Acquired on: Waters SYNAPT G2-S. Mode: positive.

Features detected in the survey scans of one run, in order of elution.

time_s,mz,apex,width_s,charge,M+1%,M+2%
1089,794.7242,6.4e2,78,-,-,-
1089,181.1336,6.3e2,200,-,-,-
1089,182.1735,5.2e2,86,-,-,-
1089,270.3138,4.8e2,54,-,-,-
1089,235.1826,4.5e2,57,-,-,-
1093,689.1871,9.3e2,32,-,-,-
1093,347.3135,7.5e2,204,-,-,-
1093,815.6481,7.2e2,69,-,-,-
1093,556.4443,6.7e2,33,-,-,-
1093,672.5240,6.2e2,130,-,-,-
1093,281.1864,6.1e2,66,-,-,-
1093,495.2650,5.9e2,44,-,-,-
1093,236.1651,5.0e2,111,-,-,-
1093,821.7372,4.9e2,15,-,-,-
1093,590.4242,4.6e2,135,-,-,-
1093,659.4769,4.2e2,61,-,-,-
1093,228.2691,4.2e2,29,-,-,-
1093,255.2323,4.0e2,79,-,-,-
1093,202.1804,3.5e2,49,-,-,-
1098,277.1908,1.1e3,74,-,-,-
1098,283.2627,9.7e2,135,-,-,-
1098,431.0893,8.7e2,44,-,-,-
1098,239.1489,7.5e2,217,-,-,-
1098,792.6641,7.3e2,86,-,-,-
1098,836.7702,5.9e2,64,-,-,-
1098,151.0968,5.7e2,222,-,-,-
1098,429.2421,5.3e2,45,-,-,-
1098,170.1178,4.5e2,126,-,-,-
1098,267.2065,4.1e2,52,-,-,-
1101,283.1748,1.1e3,281,-,-,-
1101,750.5134,9.6e2,20,-,-,-
1101,468.3872,7.7e2,126,-,-,-
1101,407.3358,7.5e2,212,-,-,-
1101,297.2196,6.4e2,24,-,-,-
1101,784.4862,5.0e2,33,-,-,-
1101,324.1997,4.7e2,106,-,-,-
1101,308.2301,4.6e2,20,-,-,-
1101,716.5459,4.2e2,24,-,-,-
1101,198.1851,4.2e2,81,-,-,-
1101,335.3408,3.8e2,33,-,-,-
